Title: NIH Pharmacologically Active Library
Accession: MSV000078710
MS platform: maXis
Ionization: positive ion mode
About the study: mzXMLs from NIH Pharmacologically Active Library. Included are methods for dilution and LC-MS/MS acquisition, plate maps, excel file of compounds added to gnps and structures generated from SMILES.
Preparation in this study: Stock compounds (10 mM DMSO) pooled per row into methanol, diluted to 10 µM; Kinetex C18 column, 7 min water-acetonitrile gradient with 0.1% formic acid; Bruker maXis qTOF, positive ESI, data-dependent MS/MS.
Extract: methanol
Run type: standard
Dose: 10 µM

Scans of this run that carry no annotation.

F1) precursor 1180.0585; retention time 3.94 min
108.864=16,
158.968=17,
253.991=17,
259.057=100,
260.047=13,
261.056=10,
265.107=10,
308.992=8,
330.246=10,
357.214=13,
371.191=14,
485.291=15,
567.196=11,
576.434=16,
584.735=10,
611.003=13,
614.639=13,
635.738=9,
652.742=10,
691.870=11,
725.662=11,
728.942=9,
745.619=11,
782.943=10,
801.868=10,
822.885=9,
832.097=18,
886.009=18,
943.942=34,
944.003=25,
979.584=9,
980.849=11,
982.234=11,
1005.045=14,
1011.320=15,
1170.643=9

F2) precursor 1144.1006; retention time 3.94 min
60.932=20,
94.082=10,
107.967=17,
165.824=16,
199.945=18,
221.124=13,
222.113=12,
223.094=100,
224.101=12,
224.134=15,
225.092=12,
233.041=11,
301.212=9,
380.983=16,
465.220=14,
467.128=10,
502.782=13,
524.869=16,
572.036=10,
618.162=14,
631.725=11,
647.788=10,
670.284=16,
685.847=19,
756.265=11,
760.891=11,
782.409=12,
816.355=14,
843.261=17,
888.784=11,
890.446=10,
890.535=14,
943.984=11,
966.899=9,
1011.896=11,
1045.954=10

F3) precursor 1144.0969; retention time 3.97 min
50.997=12,
120.080=14,
135.008=15,
150.060=17,
221.120=17,
223.094=100,
223.137=6,
224.099=11,
224.176=7,
225.101=11,
232.983=12,
329.227=10,
406.135=12,
430.949=8,
530.881=9,
558.785=10,
581.712=9,
629.436=13,
681.933=11,
686.978=13,
714.771=8,
807.310=9,
817.032=7,
820.700=10,
839.831=8,
853.981=10,
878.902=9,
943.979=10,
945.023=10,
970.635=8,
980.139=7,
1016.910=9,
1018.567=6,
1025.158=7,
1055.987=6,
1096.981=7

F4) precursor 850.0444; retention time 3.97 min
95.020=19,
183.151=17,
199.104=24,
202.112=25,
222.142=18,
223.093=16,
254.982=26,
255.949=14,
299.925=15,
359.939=15,
369.429=15,
374.046=19,
411.931=22,
413.261=17,
421.826=16,
430.359=16,
451.960=17,
452.791=15,
453.931=16,
472.806=16,
515.820=17,
543.971=19,
561.947=16,
564.819=17,
574.867=15,
597.748=15,
619.949=15,
627.694=15,
655.949=19,
675.986=19,
695.938=17,
695.985=18,
713.404=19,
807.998=100,
808.119=18,
809.021=40

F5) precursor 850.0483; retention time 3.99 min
254.959=13,
259.053=13,
259.938=12,
269.820=10,
310.881=16,
339.933=9,
348.983=12,
360.045=16,
389.008=17,
418.782=10,
419.707=10,
443.002=10,
451.948=10,
470.882=11,
495.826=14,
511.845=14,
563.967=10,
571.965=11,
583.979=10,
613.070=10,
615.033=11,
635.999=9,
675.987=17,
676.062=13,
677.004=10,
683.857=10,
693.970=11,
694.018=10,
698.934=14,
738.283=10,
773.271=11,
807.994=100,
808.987=31,
809.029=11,
810.002=10,
814.843=10

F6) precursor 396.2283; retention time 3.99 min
120.046=18,
123.120=22,
145.050=21,
146.086=18,
147.052=19,
155.098=22,
163.014=26,
166.075=23,
173.969=21,
179.083=24,
181.097=25,
184.109=18,
184.985=21,
197.940=23,
206.099=43,
209.101=21,
217.090=20,
221.104=48,
223.123=24,
232.944=19,
234.097=19,
234.145=20,
249.100=100,
251.123=33,
255.102=24,
263.111=23,
265.099=21,
277.100=62,
278.095=22,
293.132=42,
311.021=18,
323.150=19,
324.210=22,
350.182=35,
369.202=39,
396.225=87

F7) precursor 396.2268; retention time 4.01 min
77.098=19,
83.011=23,
135.024=15,
136.974=15,
158.966=15,
168.079=14,
182.896=14,
189.016=14,
191.087=20,
202.101=14,
206.085=14,
216.118=15,
221.103=19,
223.116=15,
224.131=14,
228.076=18,
231.085=14,
234.093=15,
235.084=15,
241.113=21,
249.107=25,
250.111=16,
251.118=24,
253.132=19,
265.107=17,
268.110=14,
277.096=15,
278.098=31,
285.186=18,
295.102=25,
295.362=23,
300.860=16,
315.247=17,
350.193=20,
354.893=15,
396.233=100

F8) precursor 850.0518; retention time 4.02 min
175.997=12,
215.063=10,
297.946=12,
319.940=19,
322.058=11,
329.830=11,
331.143=14,
384.994=12,
388.988=10,
389.986=10,
403.028=11,
407.283=11,
411.943=11,
422.836=11,
431.950=13,
444.788=12,
458.824=12,
473.321=10,
487.771=14,
494.834=18,
514.018=14,
518.518=16,
563.964=16,
571.927=17,
577.710=15,
586.777=14,
591.061=11,
633.487=15,
675.976=25,
676.984=12,
679.975=11,
695.991=11,
765.455=12,
808.002=100,
808.990=14,
809.009=18

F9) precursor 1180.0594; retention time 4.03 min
54.992=6,
74.982=6,
80.062=5,
201.103=5,
217.008=5,
220.162=6,
224.277=6,
257.131=8,
259.058=100,
260.067=16,
261.056=7,
276.696=7,
307.060=5,
315.152=6,
465.800=6,
469.958=6,
470.822=4,
601.798=5,
663.181=5,
674.893=6,
690.065=6,
714.090=8,
733.753=6,
783.099=5,
825.765=7,
829.699=7,
844.949=7,
937.378=5,
943.991=34,
944.126=6,
944.998=7,
945.984=8,
951.526=5,
957.632=6,
970.802=7,
1142.950=6

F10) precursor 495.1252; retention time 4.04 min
168.823=17,
175.031=22,
176.786=25,
198.047=22,
201.990=23,
217.078=25,
223.051=23,
226.093=14,
230.031=21,
239.089=18,
244.079=16,
259.057=100,
261.064=26,
261.941=21,
288.939=26,
311.260=18,
322.866=12,
325.898=20,
339.907=21,
375.039=15,
423.213=20,
449.966=8,
450.756=12

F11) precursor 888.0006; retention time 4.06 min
135.923=18,
167.844=80,
226.944=55,
268.035=47,
307.957=100,
339.871=58,
457.887=78,
486.269=95,
496.779=44,
498.120=84,
512.070=96,
521.827=58,
579.644=84,
593.871=51,
610.186=44,
613.105=40,
631.014=44,
685.253=58,
701.757=36,
711.932=45,
720.129=58,
757.655=62,
789.148=53,
843.960=69,
844.041=33

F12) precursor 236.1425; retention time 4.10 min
77.943=12,
104.950=22,
107.085=17,
120.950=19,
123.114=23,
124.114=23,
132.961=25,
136.053=100,
138.050=21,
138.141=13,
139.880=23,
140.951=18,
141.057=22,
142.122=82,
170.895=21,
190.164=19,
197.003=26,
218.962=19,
221.103=27

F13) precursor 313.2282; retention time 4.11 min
49.996=23,
90.944=24,
91.052=22,
98.952=31,
99.049=31,
101.026=26,
102.963=28,
103.969=23,
105.038=24,
118.912=24,
134.844=26,
141.019=22,
144.084=29,
152.061=18,
155.041=27,
165.074=22,
166.070=21,
167.086=82,
170.096=23,
183.099=27,
184.112=43,
185.114=25,
186.124=27,
196.113=27,
198.128=34,
202.868=25,
212.107=31,
212.141=41,
213.146=19,
230.037=24,
240.103=22,
240.177=22,
284.202=31,
295.916=19,
296.200=29,
313.229=100

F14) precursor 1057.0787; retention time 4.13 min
47.070=38,
136.076=33,
159.089=26,
206.133=21,
241.069=24,
273.027=32,
299.061=23,
313.015=18,
327.964=26,
434.888=35,
445.733=17,
490.258=22,
554.944=20,
560.170=19,
589.809=30,
613.090=17,
658.117=23,
695.996=18,
761.161=29,
789.987=21,
806.802=21,
827.270=29,
838.805=19,
860.011=29,
872.036=23,
880.986=23,
885.055=18,
888.671=18,
943.992=100,
944.112=23,
944.387=20,
945.002=21,
945.976=27,
995.929=23,
1013.898=19,
1021.956=36

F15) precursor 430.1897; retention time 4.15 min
59.068=16,
74.049=16,
95.129=20,
108.041=17,
136.144=19,
191.076=18,
194.101=20,
204.089=14,
206.096=36,
221.106=15,
222.090=16,
223.138=18,
227.112=18,
235.084=14,
236.082=14,
237.103=15,
248.901=23,
249.103=100,
250.106=67,
251.122=38,
252.125=17,
259.076=14,
262.073=26,
267.117=15,
277.095=88,
280.113=17,
282.066=15,
288.006=20,
295.112=38,
329.248=22,
345.290=15,
359.298=16,
384.159=18,
387.158=15,
402.154=17,
430.186=59

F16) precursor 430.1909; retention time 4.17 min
106.044=20,
124.120=19,
141.919=19,
143.064=23,
146.062=15,
154.086=23,
159.204=17,
203.087=22,
206.096=28,
207.100=19,
210.089=16,
215.904=16,
216.932=16,
219.151=18,
221.108=19,
223.130=18,
232.076=15,
234.092=35,
235.100=18,
249.106=100,
250.094=34,
251.119=34,
251.163=18,
252.111=19,
252.171=16,
259.079=19,
261.062=16,
262.076=16,
277.098=51,
278.096=20,
278.145=18,
294.110=16,
327.254=23,
373.130=19,
426.766=22,
430.191=19

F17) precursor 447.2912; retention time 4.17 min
102.093=20,
111.041=16,
116.114=12,
121.893=18,
130.898=26,
139.861=11,
150.940=18,
186.994=13,
204.066=13,
247.850=13,
263.095=24,
285.203=15,
319.214=17,
328.061=22,
385.241=10,
427.182=12,
440.797=10,
445.309=12,
447.292=100

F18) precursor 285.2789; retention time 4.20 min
78.034=68,
99.108=63,
103.085=36,
120.078=29,
127.000=39,
143.097=58,
147.857=49,
150.085=32,
157.944=66,
171.101=55,
182.941=47,
183.092=35,
184.110=64,
185.121=95,
185.158=50,
186.125=100,
193.940=51,
207.117=50,
211.132=43,
212.119=53,
215.986=40,
216.185=39,
226.938=10,
237.085=51,
268.214=51,
270.858=25

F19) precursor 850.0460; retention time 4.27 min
171.849=15,
230.931=15,
267.996=13,
289.779=11,
339.929=14,
359.943=13,
369.965=12,
379.892=20,
391.934=16,
398.868=14,
411.031=11,
442.784=16,
449.949=15,
452.842=11,
539.681=12,
543.973=35,
557.248=14,
563.973=23,
566.940=15,
567.580=19,
584.773=13,
606.798=13,
635.984=12,
641.104=17,
655.949=12,
675.986=31,
676.958=13,
695.995=12,
730.124=12,
734.071=16,
805.552=16,
808.001=100,
808.164=18,
809.013=27,
810.019=25,
850.039=13

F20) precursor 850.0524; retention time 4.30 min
136.072=13,
192.940=13,
236.952=13,
317.942=16,
325.008=11,
328.862=11,
339.959=18,
349.068=11,
359.946=12,
360.895=11,
388.980=12,
391.930=14,
431.945=15,
439.260=12,
451.963=25,
462.314=17,
463.984=12,
471.958=11,
480.997=11,
518.182=12,
520.609=13,
524.918=11,
529.887=18,
544.003=10,
565.969=17,
571.394=17,
624.755=11,
626.423=11,
676.036=11,
701.672=11,
801.642=18,
807.996=100,
809.000=33,
809.992=24,
811.035=14,
813.071=13

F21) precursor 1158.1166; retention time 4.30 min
81.114=18,
81.991=11,
165.010=12,
191.911=11,
209.121=15,
217.078=10,
227.025=12,
235.160=17,
236.062=12,
237.108=100,
238.115=23,
239.816=11,
241.072=17,
256.063=12,
330.032=10,
350.125=12,
367.118=15,
550.241=14,
593.051=17,
672.904=9,
716.853=16,
718.202=10,
730.748=15,
736.862=10,
755.777=10,
772.187=11,
789.975=12,
833.739=10,
840.130=10,
874.052=11,
895.328=11,
945.000=15,
966.206=12,
985.979=15,
1057.954=9,
1119.141=11

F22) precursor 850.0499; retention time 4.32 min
112.959=14,
140.073=13,
141.990=10,
155.001=14,
225.926=11,
229.120=11,
236.153=10,
236.961=15,
253.135=14,
276.991=16,
310.961=16,
319.924=15,
359.961=11,
419.156=12,
444.184=16,
451.944=11,
453.078=12,
485.926=14,
511.296=10,
515.779=10,
543.960=15,
544.486=11,
563.962=16,
564.974=15,
635.953=19,
636.053=13,
675.998=27,
676.962=13,
692.984=10,
697.002=11,
773.016=16,
808.003=100,
808.503=14,
808.988=23,
809.177=10,
810.005=11

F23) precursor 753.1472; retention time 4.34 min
93.086=6,
125.131=5,
126.164=5,
138.921=5,
147.811=5,
152.867=6,
165.070=37,
166.073=6,
199.031=5,
211.867=6,
234.907=5,
239.129=5,
240.090=5,
241.103=15,
242.109=21,
243.105=8,
243.125=5,
261.078=5,
270.943=6,
276.812=5,
277.031=6,
277.077=100,
278.082=19,
279.008=5,
279.076=39,
280.075=8,
281.087=10,
284.809=6,
300.884=6,
309.134=9,
350.956=5,
353.238=7,
364.321=8,
410.817=7,
533.976=6,
591.840=5

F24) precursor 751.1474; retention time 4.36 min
48.939=3,
67.932=3,
74.920=3,
89.078=3,
90.992=3,
115.055=3,
125.013=3,
142.177=3,
147.821=3,
165.070=26,
166.076=3,
171.883=3,
199.025=6,
201.033=3,
208.908=3,
213.129=3,
241.101=4,
242.108=8,
249.045=6,
262.058=3,
270.877=3,
277.078=100,
278.083=13,
279.076=35,
280.079=5,
282.120=5,
297.098=3,
338.159=3,
368.871=3,
515.029=3,
547.798=3,
558.052=3,
622.852=4,
693.027=3

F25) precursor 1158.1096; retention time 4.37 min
128.009=13,
172.032=20,
179.099=17,
235.167=16,
237.109=100,
238.092=12,
238.115=15,
238.179=12,
239.088=18,
239.159=24,
240.069=11,
255.141=17,
256.143=18,
317.006=14,
471.176=16,
481.283=12,
506.224=9,
518.309=8,
521.027=15,
571.275=15,
587.954=12,
655.760=11,
666.743=17,
727.738=12,
791.263=19,
801.344=19,
818.927=10,
842.723=12,
889.662=14,
928.946=21,
943.812=12,
943.970=15,
946.272=8,
992.596=18,
1086.938=9,
1092.115=9

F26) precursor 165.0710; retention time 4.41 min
115.056=11,
115.136=11,
120.056=4,
133.079=11,
137.034=11,
139.055=22,
141.976=12,
145.109=9,
155.994=9,
163.051=33,
165.070=100

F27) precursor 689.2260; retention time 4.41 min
66.962=1,
96.866=1,
98.998=2,
101.956=1,
118.056=1,
125.013=1,
125.085=1,
127.015=3,
133.091=2,
134.994=1,
139.163=1,
147.833=1,
165.070=32,
166.073=2,
195.203=1,
199.031=3,
199.919=1,
201.031=2,
222.968=1,
227.085=1,
237.974=1,
241.101=6,
242.107=11,
243.112=3,
259.749=1,
262.047=1,
270.304=1,
277.008=1,
277.078=100,
277.188=2,
278.082=31,
279.075=37,
280.077=5

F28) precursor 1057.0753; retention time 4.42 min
136.076=9,
154.085=12,
165.071=10,
219.932=9,
276.700=9,
277.079=100,
278.080=9,
279.074=22,
280.083=11,
300.077=13,
307.943=8,
367.100=44,
368.100=27,
369.093=51,
371.095=8,
385.104=19,
385.163=8,
551.036=8,
588.924=10,
645.778=8,
752.880=8,
766.094=10,
790.306=8,
814.184=8,
818.671=10,
864.956=9,
895.655=9,
905.702=8,
922.043=8,
922.992=8,
927.721=9,
943.964=19,
944.002=16,
944.093=13,
944.393=8,
945.023=9

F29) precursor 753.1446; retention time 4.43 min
94.101=5,
125.016=4,
165.071=61,
166.075=5,
175.946=5,
187.225=4,
194.028=5,
199.031=10,
201.030=8,
202.037=6,
204.052=5,
211.103=5,
226.189=5,
226.261=5,
239.088=4,
241.102=28,
242.106=19,
243.108=6,
244.113=6,
249.050=5,
258.032=4,
272.826=5,
275.040=6,
277.012=4,
277.077=100,
278.039=5,
278.080=28,
279.076=42,
280.079=14,
281.081=4,
282.126=4,
309.199=4,
317.822=4,
420.829=4,
425.201=4,
638.189=5

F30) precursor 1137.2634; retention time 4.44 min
162.999=23,
175.026=31,
214.124=27,
215.063=31,
215.103=28,
217.125=32,
277.068=100,
278.078=31,
279.078=40,
293.129=21,
385.233=34,
466.995=31,
558.743=22,
590.960=31,
690.718=36,
698.934=41,
719.942=26,
728.442=31,
748.937=35,
755.996=31,
758.790=25,
792.612=27,
794.165=30,
813.349=40,
824.638=26,
830.301=34,
835.884=21,
858.284=22,
882.924=32,
923.228=38,
923.790=32,
929.910=23,
944.066=23,
945.990=44,
966.818=26,
969.723=30

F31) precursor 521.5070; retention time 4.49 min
67.081=47,
107.966=37,
161.108=72,
197.101=63,
208.980=100,
241.063=45,
247.934=87,
250.180=62,
254.013=53,
274.885=47,
277.929=58,
283.146=45,
287.085=50,
297.246=52,
299.753=97,
312.110=53,
315.223=38,
341.016=52,
341.932=75,
342.974=73,
356.951=70,
357.925=73,
395.472=88,
423.110=48,
430.701=60,
433.933=42,
441.140=53,
441.993=63,
442.491=45,
447.301=90,
451.931=68,
453.939=63,
454.932=52,
481.191=95,
493.042=48,
519.297=52

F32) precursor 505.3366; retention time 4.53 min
189.089=23,
218.962=22,
250.174=35,
264.029=22,
269.121=24,
289.172=38,
301.219=32,
303.163=27,
332.895=23,
355.876=24,
359.912=8,
393.176=24,
400.806=27,
408.826=22,
412.751=37,
415.173=28,
418.171=23,
420.821=21,
426.297=29,
430.838=33,
431.024=19,
463.230=23,
503.313=62,
505.335=100

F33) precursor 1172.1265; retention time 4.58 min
154.078=6,
172.973=6,
195.940=6,
247.120=5,
250.133=7,
251.126=100,
251.173=7,
251.921=6,
252.126=12,
253.124=8,
253.893=6,
254.115=5,
269.141=6,
300.135=9,
464.954=5,
487.991=6,
496.814=6,
514.835=8,
585.823=5,
620.703=6,
644.873=7,
702.680=5,
753.782=5,
771.457=6,
796.163=5,
833.262=6,
866.988=5,
878.966=5,
885.576=5,
926.357=5,
937.323=5,
943.956=6,
943.999=6,
944.956=5,
945.015=13,
1091.030=7

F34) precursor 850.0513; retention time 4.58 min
111.974=11,
135.001=10,
212.923=16,
250.180=10,
275.965=11,
276.908=11,
290.152=11,
299.923=20,
359.939=10,
412.040=10,
417.142=12,
451.957=11,
472.940=10,
476.366=16,
479.022=12,
528.952=18,
533.788=10,
533.921=11,
536.071=12,
561.947=13,
583.984=11,
589.267=13,
633.431=12,
635.979=10,
647.995=10,
651.476=11,
655.973=10,
656.800=11,
675.972=18,
780.794=10,
790.003=10,
806.179=10,
807.885=17,
808.003=100,
809.011=16,
810.027=11

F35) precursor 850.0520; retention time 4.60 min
44.940=16,
82.101=13,
141.031=16,
173.984=18,
175.991=19,
244.770=15,
253.747=16,
258.954=20,
276.054=13,
319.930=22,
320.916=23,
326.006=16,
356.244=17,
359.320=21,
359.935=17,
396.898=15,
411.955=15,
422.934=16,
431.974=18,
432.930=16,
462.173=15,
467.055=20,
471.941=34,
479.006=19,
523.957=16,
540.851=17,
547.770=18,
550.890=23,
563.973=16,
573.155=18,
675.981=23,
676.970=17,
695.996=18,
803.390=14,
807.999=100,
810.021=16

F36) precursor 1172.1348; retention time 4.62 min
49.013=7,
56.018=9,
109.098=8,
205.139=6,
216.249=6,
247.843=5,
249.070=6,
250.177=14,
251.050=5,
251.126=100,
251.179=6,
252.126=14,
253.126=7,
269.127=9,
349.206=8,
396.193=6,
468.070=5,
503.857=5,
519.156=7,
543.827=7,
550.451=7,
617.004=8,
622.772=7,
657.790=5,
663.386=5,
696.704=5,
732.810=7,
740.632=7,
824.335=9,
843.173=10,
943.212=7,
943.451=7,
943.985=21,
944.050=7,
944.276=9,
944.987=12

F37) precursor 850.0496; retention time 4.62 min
110.074=16,
120.078=16,
162.022=17,
166.052=14,
207.119=12,
208.962=17,
250.170=15,
251.185=14,
254.981=14,
291.937=12,
308.953=13,
319.929=13,
384.881=15,
389.000=14,
394.001=16,
425.356=13,
436.952=13,
484.107=16,
485.786=15,
494.210=12,
497.955=14,
500.013=17,
513.995=14,
528.499=14,
533.553=15,
538.544=14,
562.121=13,
567.859=16,
675.983=36,
676.978=13,
790.003=20,
807.191=13,
807.997=100,
809.015=16,
809.086=15,
809.986=14

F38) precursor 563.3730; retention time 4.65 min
158.961=7,
171.132=14,
184.925=10,
225.857=5,
227.139=6,
250.183=6,
251.185=10,
311.172=8,
316.854=6,
329.194=8,
332.093=7,
333.185=6,
335.125=5,
337.108=10,
338.097=6,
341.248=10,
351.053=5,
366.722=4,
368.149=10,
400.945=4,
413.067=7,
416.366=9,
454.495=9,
469.488=7,
482.860=4,
483.827=7,
485.132=6,
497.249=7,
518.427=6,
527.059=7,
555.558=6,
561.310=8,
561.418=8,
563.378=100

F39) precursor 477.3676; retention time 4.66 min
56.898=12,
138.045=6,
145.056=12,
155.058=18,
165.071=10,
180.947=7,
227.103=9,
250.178=100,
251.109=7,
251.132=13,
251.184=40,
252.139=15,
252.180=10,
293.115=15,
313.208=7,
325.765=4,
326.160=15,
350.859=13,
368.875=17,
375.228=7,
376.134=9,
417.158=13,
475.328=15

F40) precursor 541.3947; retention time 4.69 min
95.014=78,
96.856=64,
107.962=73,
117.981=71,
150.974=53,
157.124=60,
170.979=63,
217.929=70,
248.919=45,
250.189=42,
250.920=47,
292.022=70,
293.821=60,
308.003=41,
314.181=49,
319.933=48,
337.939=58,
342.919=51,
348.362=67,
355.118=70,
358.992=69,
385.471=42,
395.485=100,
395.987=41,
396.470=60,
407.688=48,
428.865=41,
433.950=52,
442.495=56,
451.482=60,
484.996=42,
509.933=52,
527.932=51
